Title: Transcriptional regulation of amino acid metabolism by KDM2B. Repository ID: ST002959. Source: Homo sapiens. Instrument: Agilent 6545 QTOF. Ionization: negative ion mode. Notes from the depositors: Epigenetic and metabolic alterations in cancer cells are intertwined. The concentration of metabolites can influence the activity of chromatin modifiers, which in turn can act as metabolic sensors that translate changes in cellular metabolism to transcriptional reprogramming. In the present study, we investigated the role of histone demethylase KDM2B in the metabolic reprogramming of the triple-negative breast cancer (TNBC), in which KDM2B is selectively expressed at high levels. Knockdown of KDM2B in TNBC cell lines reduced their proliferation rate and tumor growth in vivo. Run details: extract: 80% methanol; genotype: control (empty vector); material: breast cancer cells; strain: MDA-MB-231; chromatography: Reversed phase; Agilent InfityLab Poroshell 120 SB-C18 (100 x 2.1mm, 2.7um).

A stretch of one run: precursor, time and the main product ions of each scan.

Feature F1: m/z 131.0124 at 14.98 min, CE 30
56.331 <61> 70.661 <100> 76.045 <57> 77.035 <59> 97.724 <55> 131.012 <76>

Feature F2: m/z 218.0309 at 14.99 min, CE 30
86.009 <3> 87.005 <6> 144.031 <2> 145.028 <2> 171.030 <1> 172.027 <7> 173.025 <7> 200.019 <3> 201.016 <2> 218.031 <100>

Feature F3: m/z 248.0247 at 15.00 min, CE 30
173.027 <21> 174.024 <99> 175.019 <58> 201.021 <21> 202.020 <100> 203.015 <79> 217.036 <22> 218.031 <58> 219.027 <35> 220.029 <18>

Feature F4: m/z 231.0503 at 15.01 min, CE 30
86.008 <5> 87.005 <5> 99.924 <4> 100.025 <3> 101.021 <2> 115.919 <4> 144.922 <2> 190.992 <2> 210.999 <3> 231.051 <100>

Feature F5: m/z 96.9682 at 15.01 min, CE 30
78.957 <100> 79.956 <4>

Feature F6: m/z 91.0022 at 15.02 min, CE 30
51.372 <100> 54.108 <86> 61.128 <90> 69.537 <94> 83.534 <90>

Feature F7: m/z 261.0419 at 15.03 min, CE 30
129.020 <27> 130.017 <100> 131.012 <62> 216.039 <3> 217.033 <17> 218.031 <24> 219.026 <4> 243.031 <11> 244.026 <9> 261.044 <10>

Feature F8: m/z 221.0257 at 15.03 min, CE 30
89.003 <19> 130.017 <5> 131.012 <12> 145.028 <9> 154.991 <6> 174.024 <30> 175.019 <100> 176.018 <10> 185.874 <7> 191.014 <6>

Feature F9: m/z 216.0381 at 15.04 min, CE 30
85.012 <4> 86.008 <12> 87.005 <4> 143.035 <3> 171.031 <9> 194.986 <1> 197.003 <2> 198.027 <2> 199.023 <6> 216.038 <100>

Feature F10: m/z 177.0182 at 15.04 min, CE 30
72.969 <12> 92.995 <85> 109.936 <11> 113.001 <100> 115.019 <12> 130.017 <11> 131.014 <51> 132.012 <71> 147.008 <12> 177.017 <41>

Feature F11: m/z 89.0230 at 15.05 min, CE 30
51.218 <7> 73.366 <6> 82.332 <8> 87.007 <8> 89.023 <100>

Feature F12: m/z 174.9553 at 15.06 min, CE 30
111.005 <3> 118.964 <8> 130.017 <2> 146.961 <100> 154.991 <5> 160.975 <9> 174.955 <12>

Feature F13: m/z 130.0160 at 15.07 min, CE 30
50.725 <84> 63.841 <100> 72.970 <94> 88.157 <81>

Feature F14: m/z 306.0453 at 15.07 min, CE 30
130.015 <12> 131.012 <23> 173.027 <11> 174.022 <88> 175.019 <100> 244.026 <13> 262.038 <16> 287.039 <24> 288.034 <61> 289.033 <21>

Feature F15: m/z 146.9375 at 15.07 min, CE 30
67.203 <74> 85.229 <79> 90.470 <70> 101.722 <71> 102.948 <100> 108.538 <64>

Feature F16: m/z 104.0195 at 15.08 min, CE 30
52.905 <26> 69.362 <28> 70.386 <100>

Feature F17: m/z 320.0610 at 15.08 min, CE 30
131.012 <46> 174.024 <94> 175.019 <100> 188.039 <51> 189.036 <52> 276.055 <28> 288.033 <40> 301.057 <30> 302.050 <85> 303.049 <24>

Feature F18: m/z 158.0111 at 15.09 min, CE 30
86.008 <3> 87.005 <2> 92.995 <3> 102.988 <5> 114.987 <8> 129.020 <11> 130.017 <100> 131.012 <99> 149.024 <3> 158.011 <26>

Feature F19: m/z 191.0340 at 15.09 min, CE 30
58.993 <12> 87.924 <5> 102.947 <100> 103.919 <3> 105.016 <4> 111.007 <3> 129.020 <2> 130.017 <6> 146.937 <32> 170.988 <4>

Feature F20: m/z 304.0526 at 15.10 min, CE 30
130.016 <20> 131.012 <14> 172.032 <14> 173.027 <97> 174.024 <100> 175.019 <20> 243.031 <13> 261.043 <17> 286.041 <45> 287.039 <71>

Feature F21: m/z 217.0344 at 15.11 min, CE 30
85.012 <1> 86.008 <6> 87.005 <6> 143.035 <1> 144.031 <4> 171.030 <4> 172.027 <12> 199.022 <2> 200.019 <4> 217.033 <100>

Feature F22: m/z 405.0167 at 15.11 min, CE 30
403.997 <19> 404.978 <100> 848.835 <13> 974.922 <15> 1453.291 <14> 1814.974 <14> 2285.182 <15> 3168.730 <15> 3760.854 <19> 5764.036 <18>

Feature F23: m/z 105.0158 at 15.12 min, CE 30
55.852 <29> 59.034 <32> 70.632 <29> 70.760 <100> 99.409 <30>

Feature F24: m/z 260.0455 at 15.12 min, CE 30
128.024 <5> 129.020 <57> 130.017 <100> 131.012 <27> 216.039 <11> 217.033 <28> 218.031 <11> 242.035 <7> 243.031 <13> 260.047 <8>

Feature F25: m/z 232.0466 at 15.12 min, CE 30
86.009 <2> 87.005 <6> 99.924 <2> 100.025 <1> 101.021 <2> 102.004 <3> 115.919 <3> 144.922 <1> 187.043 <2> 232.047 <100>

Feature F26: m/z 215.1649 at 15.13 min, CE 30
59.013 <100> 60.016 <2> 78.885 <2> 85.012 <3> 86.008 <5> 131.009 <2> 171.102 <3> 194.986 <9> 198.027 <3> 215.165 <23>

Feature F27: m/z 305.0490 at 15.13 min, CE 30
130.017 <12> 131.012 <13> 173.027 <34> 174.024 <100> 175.019 <41> 261.044 <10> 262.038 <17> 286.041 <13> 287.039 <49> 288.033 <42>

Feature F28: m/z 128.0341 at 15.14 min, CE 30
59.288 <33> 62.113 <32> 67.178 <34> 70.498 <32> 70.967 <94> 72.749 <35> 101.508 <34> 128.034 <100>

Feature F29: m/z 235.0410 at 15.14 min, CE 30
102.004 <20> 103.001 <100> 159.008 <16> 174.024 <16> 188.039 <25> 189.036 <55> 214.995 <24> 217.036 <46> 218.031 <58> 235.043 <19>

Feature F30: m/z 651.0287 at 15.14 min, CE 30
426.976 <45> 440.977 <31> 446.982 <100> 466.992 <70> 486.996 <87> 507.000 <42> 526.999 <25> 591.001 <25> 630.999 <31> 651.023 <25>
